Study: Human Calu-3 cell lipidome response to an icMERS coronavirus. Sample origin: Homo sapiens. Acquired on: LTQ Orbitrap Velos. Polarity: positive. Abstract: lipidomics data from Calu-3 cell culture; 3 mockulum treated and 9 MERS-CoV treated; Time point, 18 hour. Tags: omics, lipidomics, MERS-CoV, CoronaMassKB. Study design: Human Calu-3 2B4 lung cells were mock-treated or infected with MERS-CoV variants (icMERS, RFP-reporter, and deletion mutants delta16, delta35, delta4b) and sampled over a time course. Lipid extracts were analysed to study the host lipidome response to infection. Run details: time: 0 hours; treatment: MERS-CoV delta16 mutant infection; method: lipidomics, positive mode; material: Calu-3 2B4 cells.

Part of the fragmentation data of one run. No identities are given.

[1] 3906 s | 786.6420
183.9774; 65
364.2354; 152
367.3076; 47
392.2989; 1000
395.3318; 316
420.3075; 200
423.3543; 69
448.4338; 33
474.3655; 280
645.6334; 42
768.6393; 204

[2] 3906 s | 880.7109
124.9999; 9
184.0737; 298
185.0772; 59
186.0780; 20
880.7214; 1000

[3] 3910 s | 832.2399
147.0659; 82
149.0451; 297
167.0557; 33
184.0737; 281
185.0772; 42
207.0326; 46
221.0848; 445
225.0434; 157
239.0955; 142
266.9995; 89
281.0516; 449
285.0102; 184
299.0624; 340
326.9666; 49
341.0184; 242
344.9772; 73
355.0707; 1000
359.0291; 178
400.9853; 113
415.0376; 249
418.9956; 36
429.0893; 56

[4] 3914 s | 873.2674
184.0047; 585
185.0751; 177
186.1033; 62
274.9742; 58
309.3311; 69
492.4949; 84
599.5591; 705
687.8027; 356
688.7735; 138
784.8327; 74
785.8566; 57
810.4579; 62
812.8420; 116
813.7761; 1000
814.6915; 371
815.5485; 56
828.0867; 50
829.8217; 226
830.7671; 79
854.9283; 275
855.8311; 246
856.8094; 116

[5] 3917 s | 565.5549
112.9902; 129
123.1444; 52
127.1070; 167
137.0591; 86
141.0454; 148
155.0627; 219
165.1667; 62
169.0701; 262
183.1240; 243
197.1113; 148
211.2336; 110
239.1735; 207
253.2039; 329
281.3092; 124
291.3161; 412
297.2369; 443
309.2336; 1000
536.7274; 55
537.6512; 78
546.7133; 45
547.7222; 102
548.6160; 52

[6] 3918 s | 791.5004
183.9830; 253
185.0730; 41
321.9839; 184
417.4583; 496
435.4506; 1000
605.5771; 117
606.6345; 734
645.7344; 117
649.6815; 88
650.6492; 65
667.7003; 169
671.8312; 40
693.7283; 64
731.6428; 44
772.9398; 47
774.2993; 248

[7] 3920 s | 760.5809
184.0006; 1000
313.2756; 52
341.2227; 31
364.2707; 134
369.3728; 124
392.3206; 490
397.4031; 39
420.3698; 170
448.4035; 444
619.6745; 125
742.7052; 169

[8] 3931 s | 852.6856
183.9771; 1000
653.5923; 36
669.7012; 38
672.7169; 255
674.7488; 31
690.7515; 114
711.6637; 767
792.6619; 390
793.6498; 595

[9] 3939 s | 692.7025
184.0310; 570
185.0689; 37
309.3434; 66
337.3618; 46
423.5166; 52
551.6249; 53
577.4158; 76
591.6354; 36
618.5143; 64
619.6851; 36
621.9747; 46
629.7669; 77
632.0229; 73
632.6943; 64
634.7112; 503
635.3824; 39
656.8831; 77
657.7834; 125
674.1693; 92
674.8406; 852
675.7580; 1000
676.4394; 35

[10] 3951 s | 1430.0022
504.8107; 561
575.6581; 850
576.7237; 711
577.6522; 875
601.5514; 341
828.2396; 558
852.5363; 1000
854.6974; 411
879.7068; 269
906.9045; 351
942.2253; 354
1072.8741; 352
1113.9530; 558
1227.8253; 412
1276.1608; 372
1278.9686; 505
1296.1855; 268
1319.2993; 355
1370.2166; 387
1386.0505; 593
1396.5928; 722
1397.3417; 351

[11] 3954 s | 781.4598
340.0081; 179
389.4546; 377
407.4383; 1000
763.8126; 68
764.5005; 247

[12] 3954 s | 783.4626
184.0554; 92
291.3204; 35
339.9868; 244
340.9792; 111
341.9537; 185
389.3956; 476
390.4133; 400
391.4261; 317
406.7128; 80
407.4392; 1000
408.4348; 942
409.4203; 848
599.6342; 133
600.6840; 52
723.5051; 708
724.6088; 339
739.6177; 43
764.7818; 146
765.5793; 325
766.4139; 563
